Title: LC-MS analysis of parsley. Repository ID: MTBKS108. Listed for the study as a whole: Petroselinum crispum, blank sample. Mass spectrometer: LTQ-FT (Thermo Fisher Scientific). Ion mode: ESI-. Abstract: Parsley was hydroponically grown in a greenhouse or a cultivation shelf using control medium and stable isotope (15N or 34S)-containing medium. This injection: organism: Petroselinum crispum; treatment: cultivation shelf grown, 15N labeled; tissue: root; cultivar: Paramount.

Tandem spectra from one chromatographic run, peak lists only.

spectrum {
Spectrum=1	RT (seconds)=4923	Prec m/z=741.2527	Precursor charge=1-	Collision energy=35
       m/z     I(rel)
   309.322        116
   341.302        155
   353.348        640
   355.306        121
   371.076         79
   385.259        144
   501.285        999
   515.399        111
   533.251        114
   551.490         81
   565.208        413
   697.049        287
   709.082        185
   723.533        170
}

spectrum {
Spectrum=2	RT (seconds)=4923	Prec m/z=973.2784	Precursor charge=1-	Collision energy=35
       m/z     I(rel)
   311.192         80
   500.911        191
   618.884        232
   624.520         84
   639.309        106
   661.500        131
   662.351        999
   663.495        202
   777.779        120
   795.279        113
   904.336        111
   911.607        157
   940.389        170
   954.538        184
}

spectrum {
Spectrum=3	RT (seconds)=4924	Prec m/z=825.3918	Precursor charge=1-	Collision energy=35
       m/z     I(rel)
   309.058        387
   495.255        489
   527.389        524
   549.416        254
   651.953        364
   661.697        577
   747.574        708
   779.399        999
   781.818        394
   788.354        245
   796.656        369
   797.787        273
   806.633        265
   807.502        702
}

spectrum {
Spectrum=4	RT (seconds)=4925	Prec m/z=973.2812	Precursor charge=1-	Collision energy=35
       m/z     I(rel)
   309.270        422
   509.442        133
   630.690        114
   662.467        999
   693.817        213
   696.148        174
   700.147        123
   835.398        119
   836.821        320
   842.200        239
   929.355        109
   937.035        118
   954.631        499
   955.540        173
}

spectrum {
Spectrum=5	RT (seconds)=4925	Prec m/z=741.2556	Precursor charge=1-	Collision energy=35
       m/z     I(rel)
   278.990        196
   295.114        214
   339.291        345
   353.358        320
   437.365        164
   501.133        999
   515.376        386
   533.268        249
   565.400        975
   657.478        173
   661.349        176
   697.471        207
   709.197        651
   723.342        373
}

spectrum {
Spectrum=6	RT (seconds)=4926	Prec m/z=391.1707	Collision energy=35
       m/z     I(rel)
   301.266        999
   345.290        162
   372.425         68
   373.384         95
}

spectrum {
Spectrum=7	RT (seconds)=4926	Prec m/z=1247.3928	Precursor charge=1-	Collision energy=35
       m/z     I(rel)
   771.426        120
   918.800         89
   934.592         88
   935.281        999
   936.375        390
   989.264        111
  1083.384        245
  1084.168        101
  1099.204        172
  1100.319         92
  1109.392        452
  1110.397        133
  1127.273        680
  1128.447        307
}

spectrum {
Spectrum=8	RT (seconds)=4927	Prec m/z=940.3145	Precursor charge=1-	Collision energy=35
       m/z     I(rel)
   663.790         31
   799.239         52
   800.316        270
   801.313        999
   802.358        949
}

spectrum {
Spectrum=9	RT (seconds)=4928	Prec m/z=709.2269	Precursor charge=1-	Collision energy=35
       m/z     I(rel)
   219.049        171
   281.352        169
   311.191        348
   341.112        260
   355.162        805
   503.227        460
   521.422        459
   535.338        999
   604.567        273
   627.329        241
   664.940        292
   667.380        572
   683.724        217
   693.242        240
}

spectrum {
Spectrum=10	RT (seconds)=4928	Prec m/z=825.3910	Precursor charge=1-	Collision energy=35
       m/z     I(rel)
   275.323        314
   309.085        305
   310.156        215
   567.517        361
   687.675        220
   763.614        428
   768.870        327
   779.458        361
   780.644        999
   790.732        386
   797.813        386
   807.678        961
   808.532        297
   812.395        289
}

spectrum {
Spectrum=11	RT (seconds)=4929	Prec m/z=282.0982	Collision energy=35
       m/z     I(rel)
   236.171         38
   238.124        999
   264.108        569
}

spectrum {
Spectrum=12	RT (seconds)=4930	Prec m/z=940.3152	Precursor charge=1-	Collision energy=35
       m/z     I(rel)
   799.677         63
   800.481        245
   801.369        829
   802.414        999
}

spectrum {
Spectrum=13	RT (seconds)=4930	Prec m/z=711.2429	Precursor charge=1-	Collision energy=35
       m/z     I(rel)
   311.186        129
   340.258        199
   341.247        191
   355.278        341
   471.988         63
   503.243        232
   517.385        112
   521.485        216
   535.364        999
   658.184         60
   667.396        338
   672.548         81
   679.198         78
   688.279         74
}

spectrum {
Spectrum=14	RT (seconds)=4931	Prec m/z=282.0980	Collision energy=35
       m/z     I(rel)
   238.177        999
   264.125        581
}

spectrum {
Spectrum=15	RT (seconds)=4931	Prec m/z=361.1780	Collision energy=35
       m/z     I(rel)
   299.220        999
   331.251        348
   342.346         84
   343.383         76
}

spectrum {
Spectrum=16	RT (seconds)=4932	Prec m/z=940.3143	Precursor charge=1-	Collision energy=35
       m/z     I(rel)
   800.326        230
   801.307        842
   802.346        999
}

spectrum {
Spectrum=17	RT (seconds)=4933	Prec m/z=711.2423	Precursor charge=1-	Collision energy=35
       m/z     I(rel)
   204.121         97
   219.058        127
   279.299        127
   311.177        204
   341.271        266
   355.094        690
   472.358        112
   473.347        116
   503.459        538
   521.286        363
   535.257        999
   549.318        130
   553.345         96
   667.309        618
}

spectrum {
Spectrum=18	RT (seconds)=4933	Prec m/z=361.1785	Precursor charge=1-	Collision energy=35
       m/z     I(rel)
   299.297        999
   331.284        455
   342.353        127
   343.263         92
}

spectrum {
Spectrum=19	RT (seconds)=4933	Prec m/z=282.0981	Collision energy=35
       m/z     I(rel)
   238.105        999
   264.133        613
}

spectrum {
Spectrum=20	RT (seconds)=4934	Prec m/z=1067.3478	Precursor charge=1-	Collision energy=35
       m/z     I(rel)
   604.486         97
   715.427        500
   807.650        459
   885.883        124
   963.287         89
  1017.213        133
  1023.301        999
  1028.788        635
  1035.953        375
}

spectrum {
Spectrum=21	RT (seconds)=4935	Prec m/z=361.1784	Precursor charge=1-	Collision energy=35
       m/z     I(rel)
   255.268         34
   273.215         41
   299.238        999
   331.274        381
   342.340        120
   343.355        112
}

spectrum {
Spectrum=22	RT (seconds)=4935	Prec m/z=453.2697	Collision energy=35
       m/z     I(rel)
   255.214        298
   407.367        999
   435.177         65
}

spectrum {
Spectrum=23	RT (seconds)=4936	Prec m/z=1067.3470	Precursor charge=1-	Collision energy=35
       m/z     I(rel)
   333.989        440
   482.220        674
   500.950        797
   733.193        497
   749.517        153
   764.734        464
   772.206        437
   957.392        495
   965.407        352
  1004.776        340
  1016.716        397
  1048.531        153
  1049.435        999
  1051.376        555
}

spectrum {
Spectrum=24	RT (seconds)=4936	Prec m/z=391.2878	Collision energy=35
       m/z     I(rel)
   301.321        999
   305.075         38
   327.314        169
   329.279         35
   336.998         67
   345.271        941
   347.309        128
   355.272         45
   373.337        374
   374.119         78
   375.247         34
}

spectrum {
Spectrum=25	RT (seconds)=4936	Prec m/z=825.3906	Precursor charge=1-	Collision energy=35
       m/z     I(rel)
   352.365        290
   521.457        341
   526.997        342
   620.471        345
   684.023        796
   738.637        918
   766.218        367
   779.622        328
   780.536        999
   781.650        809
   790.128        336
   797.239        356
   808.475        880
   812.235        638
}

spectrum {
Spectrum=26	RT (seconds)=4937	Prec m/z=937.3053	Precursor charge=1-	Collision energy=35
       m/z     I(rel)
   799.321        999
}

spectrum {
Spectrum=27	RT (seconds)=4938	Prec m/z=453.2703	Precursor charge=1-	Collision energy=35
       m/z     I(rel)
   407.381        999
   435.167         39
}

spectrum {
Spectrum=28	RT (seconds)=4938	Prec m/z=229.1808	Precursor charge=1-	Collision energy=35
       m/z     I(rel)
    82.986         32
   127.102         30
   167.094         55
   169.155        124
   170.999         51
   183.194        601
   185.135        300
   197.180        111
   201.233         45
   209.091        591
   211.049        999
   214.086         70
   220.108        117
}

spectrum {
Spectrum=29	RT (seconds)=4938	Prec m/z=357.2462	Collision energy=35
       m/z     I(rel)
   215.157         52
   229.188         35
   243.212         43
   257.300         63
   271.293         52
   297.300         33
   311.241         32
   313.330         43
   323.364        110
   339.306        999
   341.336        116
}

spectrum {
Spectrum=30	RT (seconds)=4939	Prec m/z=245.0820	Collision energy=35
       m/z     I(rel)
   159.947        313
   161.014        999
   183.145        194
   184.918         92
   187.910         93
   188.945        151
   200.942        133
   203.116        354
   208.808         84
   210.965        103
   217.219        100
   226.240        131
   227.121        455
   228.110         55
}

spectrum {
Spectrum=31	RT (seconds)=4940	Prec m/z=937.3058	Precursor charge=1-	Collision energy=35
       m/z     I(rel)
   607.218         57
   799.334        999
}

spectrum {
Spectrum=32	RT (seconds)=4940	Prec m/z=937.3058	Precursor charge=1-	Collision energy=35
       m/z     I(rel)
   607.243         68
   799.316        999
   800.303         65
}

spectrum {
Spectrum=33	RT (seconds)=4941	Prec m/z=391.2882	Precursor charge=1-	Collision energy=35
       m/z     I(rel)
   237.103         35
   285.347         34
   288.899         33
   299.359         65
   301.205        480
   327.390        120
   328.946         45
   337.222         56
   345.349        999
   347.192        153
   359.111         60
   359.833         42
   373.365        591
   375.367         37
}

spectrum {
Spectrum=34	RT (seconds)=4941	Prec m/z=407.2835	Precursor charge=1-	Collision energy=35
       m/z     I(rel)
   343.406         92
   361.175         31
   363.323         36
   389.414        999
}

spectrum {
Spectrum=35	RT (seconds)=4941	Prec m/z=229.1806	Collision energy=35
       m/z     I(rel)
   129.024         77
   138.849         86
   158.038         65
   167.070        184
   169.132         68
   171.138         57
   183.127        849
   201.136        143
   209.084        337
   211.118        999
   213.221        247
}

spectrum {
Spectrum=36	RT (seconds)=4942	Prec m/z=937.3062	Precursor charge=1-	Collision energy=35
       m/z     I(rel)
   487.239         51
   505.365         38
   607.270        111
   624.364         53
   799.308        999
}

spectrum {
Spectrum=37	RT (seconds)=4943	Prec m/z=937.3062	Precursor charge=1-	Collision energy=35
       m/z     I(rel)
   367.075         38
   487.242         85
   505.417         43
   607.200        195
   608.293         89
   624.260         63
   625.315         85
   799.327        999
   800.316        519
}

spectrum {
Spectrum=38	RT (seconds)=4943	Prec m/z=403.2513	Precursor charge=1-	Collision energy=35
       m/z     I(rel)
   151.088         42
   152.835         49
   203.084         73
   257.268         47
   273.214         70
   303.263         36
   339.358        707
   341.272         38
   357.295        999
   359.375        510
   371.336         40
   384.704         43
   385.397        405
   387.154         74
}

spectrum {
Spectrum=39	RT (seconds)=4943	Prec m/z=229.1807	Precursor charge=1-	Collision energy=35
       m/z     I(rel)
   167.126        151
   169.051         73
   170.990         38
   174.068         53
   183.207        521
   184.952        283
   196.913         61
   200.921         79
   209.090        307
   211.019        999
   213.061         67
}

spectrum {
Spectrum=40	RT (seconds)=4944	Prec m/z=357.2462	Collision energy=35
       m/z     I(rel)
   243.109         36
   257.143         44
   271.287         45
   285.289         53
   299.304         38
   311.206         43
   313.211         46
   323.354        121
   339.352        999
   341.226        117
}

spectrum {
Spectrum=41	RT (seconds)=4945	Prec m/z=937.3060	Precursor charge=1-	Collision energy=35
       m/z     I(rel)
   367.202         61
   461.338         32
   487.183        149
   488.237         37
   505.282         60
   607.205        385
   608.220        123
   624.312        129
   625.343         97
   799.329        999
   800.350        612
}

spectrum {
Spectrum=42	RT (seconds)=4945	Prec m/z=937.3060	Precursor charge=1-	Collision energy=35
       m/z     I(rel)
   487.091        128
   488.226        153
   489.170         43
   506.246         73
   607.173        132
   608.244        318
   609.155        151
   624.331        175
   625.347        193
   626.333        113
   627.375         80
   799.290        242
   800.350        835
   801.331        999
}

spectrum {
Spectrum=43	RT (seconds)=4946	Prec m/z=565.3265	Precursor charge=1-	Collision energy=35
       m/z     I(rel)
   505.412        999
}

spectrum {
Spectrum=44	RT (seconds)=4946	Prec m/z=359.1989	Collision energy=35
       m/z     I(rel)
   231.192         31
   233.275         35
   273.253         46
   315.260        999
   340.370         78
   341.330        487
}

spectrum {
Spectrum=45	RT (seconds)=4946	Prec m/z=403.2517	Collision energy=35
       m/z     I(rel)
   150.977         41
   195.241         65
   234.179         37
   251.194         55
   273.220         63
   303.036         36
   339.314        731
   343.174         63
   355.768         44
   357.230        999
   359.229        590
   385.353        715
   387.370        249
   388.416         45
}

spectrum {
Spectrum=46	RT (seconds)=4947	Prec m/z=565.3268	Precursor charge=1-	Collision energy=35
       m/z     I(rel)
   279.261         31
   505.353        999
}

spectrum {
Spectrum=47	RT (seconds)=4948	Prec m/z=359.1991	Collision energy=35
       m/z     I(rel)
   273.223         54
   315.244        999
   341.283        407
}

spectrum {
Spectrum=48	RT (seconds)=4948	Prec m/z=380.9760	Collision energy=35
       m/z     I(rel)
   118.918        540
   169.051        296
   230.976        802
   300.264        177
   307.097        171
   336.286        863
   337.293        656
   345.377        237
   349.365        198
   353.249        186
   362.237        959
   363.259        999
   364.962        256
   366.149        198
}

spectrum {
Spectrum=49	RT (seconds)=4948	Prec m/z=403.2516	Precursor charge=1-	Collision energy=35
       m/z     I(rel)
   152.937         39
   287.070         37
   307.199         54
   321.195         43
   339.367        999
   341.276         73
   345.177         38
   357.159        825
   357.781         54
   359.378        429
   371.392         80
   375.359        107
   384.841         84
   385.473        459
}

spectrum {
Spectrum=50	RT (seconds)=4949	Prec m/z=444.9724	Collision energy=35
       m/z     I(rel)
   317.182         36
   381.050        999
}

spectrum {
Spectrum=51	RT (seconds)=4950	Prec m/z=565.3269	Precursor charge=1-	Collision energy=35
       m/z     I(rel)
   505.319        999
}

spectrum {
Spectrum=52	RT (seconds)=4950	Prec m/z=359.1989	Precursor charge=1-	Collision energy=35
       m/z     I(rel)
   231.228         40
   233.289         32
   273.336         38
   315.259        999
   341.333        337
}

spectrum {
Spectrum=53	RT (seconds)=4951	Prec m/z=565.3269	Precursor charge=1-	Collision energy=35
       m/z     I(rel)
   505.354        374
   506.369        999
}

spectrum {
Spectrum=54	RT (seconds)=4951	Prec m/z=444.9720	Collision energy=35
       m/z     I(rel)
   317.152         31
   381.055        999
}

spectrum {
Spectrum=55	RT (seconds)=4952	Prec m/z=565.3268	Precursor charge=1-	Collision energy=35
       m/z     I(rel)
   505.337        315
   506.387        999
}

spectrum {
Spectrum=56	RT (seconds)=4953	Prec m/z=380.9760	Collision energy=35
       m/z     I(rel)
   118.994        461
   168.982        875
   181.002        201
   193.236        194
   231.160        999
   285.752        192
   293.248        202
   302.255        513
   336.364        188
   337.410        289
   352.291        307
   359.106        216
   363.321        866
   365.885        297
}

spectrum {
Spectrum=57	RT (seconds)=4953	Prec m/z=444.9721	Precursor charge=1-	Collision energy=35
       m/z     I(rel)
   381.026        999
}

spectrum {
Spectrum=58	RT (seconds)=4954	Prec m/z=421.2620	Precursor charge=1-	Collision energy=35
       m/z     I(rel)
   271.171         60
   305.143        106
   325.330        361
   333.204         52
   337.261        107
   339.381        581
   357.335        999
   365.371         48
   375.070        579
   377.198        640
   388.995         79
   402.707        125
   403.391        441
   406.489        151
}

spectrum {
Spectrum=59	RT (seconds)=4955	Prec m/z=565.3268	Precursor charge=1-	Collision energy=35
       m/z     I(rel)
   505.364        999
   506.347        994
}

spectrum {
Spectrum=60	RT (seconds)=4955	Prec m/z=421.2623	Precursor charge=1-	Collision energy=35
       m/z     I(rel)
   257.077         66
   273.316        100
   305.331         63
   317.149        145
   325.337        472
   326.275         55
   357.421        999
   359.198         90
   374.288         45
   375.136        355
   377.279        632
   389.323        197
   393.365         76
   403.372        431
}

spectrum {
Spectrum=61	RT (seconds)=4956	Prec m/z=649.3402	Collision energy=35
       m/z     I(rel)
   391.273         47
   505.371        623
   506.521         37
   520.345         30
   565.321        288
   589.338         34
   603.304        999
   604.142         38
   605.200        513
   631.242         87
   631.857         30
   640.294         65
}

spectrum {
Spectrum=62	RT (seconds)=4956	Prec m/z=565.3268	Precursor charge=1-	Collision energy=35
       m/z     I(rel)
   505.337         72
   506.350        377
   507.362        999
}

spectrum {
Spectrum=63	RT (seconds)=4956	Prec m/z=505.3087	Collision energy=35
       m/z     I(rel)
   279.331        999
}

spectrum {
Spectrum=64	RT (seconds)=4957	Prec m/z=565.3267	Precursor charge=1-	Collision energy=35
       m/z     I(rel)
   505.392        102
   506.424        267
   507.344        999
}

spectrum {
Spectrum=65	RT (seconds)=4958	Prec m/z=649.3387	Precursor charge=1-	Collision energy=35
       m/z     I(rel)
   279.328        120
   485.248         52
   505.279        942
   565.333        220
   603.317        999
   605.193        368
   605.961         32
}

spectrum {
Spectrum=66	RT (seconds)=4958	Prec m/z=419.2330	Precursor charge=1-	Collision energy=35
       m/z     I(rel)
   179.046         38
   356.970         33
   373.293        602
   375.247        999
   383.348         31
   387.030         41
   399.239         72
   401.289        234
   403.487         39
}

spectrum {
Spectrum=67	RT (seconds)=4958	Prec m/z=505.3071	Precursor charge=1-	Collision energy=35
       m/z     I(rel)
   279.278        999
}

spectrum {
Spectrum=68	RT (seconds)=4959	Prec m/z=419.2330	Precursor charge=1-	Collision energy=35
       m/z     I(rel)
   143.120         71
   209.052         66
   317.138        193
   325.331        236
   339.306        330
   349.141         61
   357.278        999
   365.024        139
   371.365        106
   373.380        110
   375.210        409
   377.366        322
   389.376        162
   403.161        606
}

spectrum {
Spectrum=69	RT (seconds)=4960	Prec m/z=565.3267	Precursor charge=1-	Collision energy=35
       m/z     I(rel)
   505.490        117
   506.450        249
   507.361        999
}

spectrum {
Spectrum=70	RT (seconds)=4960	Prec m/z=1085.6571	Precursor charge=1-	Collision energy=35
       m/z     I(rel)
   683.543        331
   695.265        757
   757.350        244
   804.926        305
   833.402        198
   866.742        322
   869.394        210
   909.826        376
   920.552        350
   947.243        442
  1032.822        161
  1039.008        181
  1051.514        999
  1067.703        765
}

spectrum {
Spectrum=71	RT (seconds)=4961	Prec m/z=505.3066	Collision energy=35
       m/z     I(rel)
   279.269        999
}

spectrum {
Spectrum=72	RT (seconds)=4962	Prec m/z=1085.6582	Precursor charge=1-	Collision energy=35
       m/z     I(rel)
   385.377         96
   609.471        182
   703.477        461
   755.411        246
   761.814        201
   773.208        171
   888.645        292
   945.984        999
   947.259        481
   965.021        273
  1041.273        494
  1067.563        326
}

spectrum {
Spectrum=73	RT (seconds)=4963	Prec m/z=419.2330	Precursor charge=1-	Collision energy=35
       m/z     I(rel)
   357.372         30
   373.153        999
   375.383        310
   400.305         36
   401.473         54
}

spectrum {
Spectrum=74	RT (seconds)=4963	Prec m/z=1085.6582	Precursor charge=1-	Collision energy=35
       m/z     I(rel)
   433.259        535
   738.900        368
   774.126        999
   937.419        405
  1005.018        148
}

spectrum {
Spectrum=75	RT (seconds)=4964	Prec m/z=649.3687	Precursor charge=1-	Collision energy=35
       m/z     I(rel)
   505.367        999
   565.237        267
   603.379        356
   605.224        122
   624.812         37
}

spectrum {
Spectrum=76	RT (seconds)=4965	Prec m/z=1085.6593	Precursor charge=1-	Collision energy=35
       m/z     I(rel)
   632.188        162
   741.458        445
   774.395        290
   920.760        700
   921.382        999
   947.414        200
  1016.127        996
  1024.701        983
  1067.670        207
}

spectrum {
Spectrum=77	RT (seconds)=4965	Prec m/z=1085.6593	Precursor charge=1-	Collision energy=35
       m/z     I(rel)
   828.921        360
   910.757        288
   937.839        195
   949.273        337
   986.250        195
  1008.164        999
  1068.139        731
  1071.951        532
}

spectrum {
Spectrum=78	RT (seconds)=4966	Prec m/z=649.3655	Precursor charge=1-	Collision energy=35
       m/z     I(rel)
   279.314        101
   504.834        127
   505.460        999
   565.223        179
   603.454        154
   605.398         87
}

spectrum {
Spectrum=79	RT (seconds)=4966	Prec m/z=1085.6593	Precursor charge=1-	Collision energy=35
       m/z     I(rel)
   811.613         32
   949.312        999
   966.987         36
  1055.577         34
}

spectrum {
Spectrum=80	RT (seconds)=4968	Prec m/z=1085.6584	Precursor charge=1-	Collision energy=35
       m/z     I(rel)
   674.052        370
   744.028        839
   853.623        695
   907.205        989
   908.159        320
   925.358        936
   938.536        737
   989.560        302
   990.818        297
  1024.136        999
  1048.553        456
  1067.854        899
}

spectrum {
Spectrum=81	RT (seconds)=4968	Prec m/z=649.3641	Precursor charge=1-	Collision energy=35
       m/z     I(rel)
   279.274        147
   505.304        999
   506.472         71
   565.324        210
   603.388        153
   605.263        131
}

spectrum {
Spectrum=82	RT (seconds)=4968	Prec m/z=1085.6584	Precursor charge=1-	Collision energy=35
       m/z     I(rel)
   623.343         39
   923.337         37
   949.305        999
}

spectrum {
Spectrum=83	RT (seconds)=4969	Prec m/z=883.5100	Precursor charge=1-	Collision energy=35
       m/z     I(rel)
   329.341        859
   465.271        599
   524.689        357
   545.883        546
   571.379        416
   621.270        357
   623.465        303
   627.457        382
   721.521        604
   723.223        367
   727.729        999
   784.647        336
   837.428        756
   865.409        780
}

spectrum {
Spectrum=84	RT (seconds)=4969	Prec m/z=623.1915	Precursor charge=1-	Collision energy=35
       m/z     I(rel)
   411.276         70
   459.164        155
   467.256         58
   471.197         68
   485.205        999
   486.246         61
   489.246        246
   490.340         43
   503.261        410
   504.368         56
   578.677         82
   579.370        473
   591.288         97
   605.498         83
}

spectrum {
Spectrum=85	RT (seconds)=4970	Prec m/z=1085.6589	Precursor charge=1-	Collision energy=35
       m/z     I(rel)
   565.591         64
   775.383         84
   811.411         45
   877.477         34
   949.304        999
   983.052         64
}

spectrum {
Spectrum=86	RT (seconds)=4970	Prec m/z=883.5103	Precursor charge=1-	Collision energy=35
       m/z     I(rel)
   433.495        262
   465.387        464
   486.497        230
   505.705        337
   611.466        206
   624.347        249
   634.882        423
   660.987        625
   721.564        235
   745.399        280
   792.461        288
   821.565        341
   839.355        999
   865.403        480
}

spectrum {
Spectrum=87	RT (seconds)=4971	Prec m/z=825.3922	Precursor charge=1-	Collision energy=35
       m/z     I(rel)
   291.336        139
   308.167        104
   309.152        999
   485.331        108
   515.503        130
   531.641         93
   620.332        101
   648.248        103
   695.247        166
   747.214         99
   764.806        118
   780.130         91
   806.073        117
   807.242        405
}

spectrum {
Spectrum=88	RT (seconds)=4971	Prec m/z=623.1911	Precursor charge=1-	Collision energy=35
       m/z     I(rel)
   411.343         69
   459.227        141
   467.271         51
   471.280         48
   485.190        999
   486.240         85
   489.188        247
   490.210         39
   503.282        418
   578.310         51
   579.306        550
   591.245         71
   605.342         77
}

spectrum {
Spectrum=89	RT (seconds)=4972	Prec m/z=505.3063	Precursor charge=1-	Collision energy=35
       m/z     I(rel)
   279.277        999
   280.306        354
}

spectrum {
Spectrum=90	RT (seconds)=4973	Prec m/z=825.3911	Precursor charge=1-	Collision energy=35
       m/z     I(rel)
   257.084        140
   308.268        531
   309.110        999
   455.323        112
   515.575        110
   533.510        300
   545.525        129
   549.393        158
   591.439        135
   763.017        161
   773.409        108
   779.521        118
   781.174        282
   807.370        252
}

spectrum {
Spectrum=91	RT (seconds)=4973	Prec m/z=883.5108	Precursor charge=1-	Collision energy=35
       m/z     I(rel)
   293.357        324
   329.235        999
   343.130        168
   537.806        113
   625.725        100
   627.625        294
   735.569        285
   742.168         99
   755.449        127
   757.288        179
   779.465         96
   787.474        214
   799.269        273
   837.838        235
}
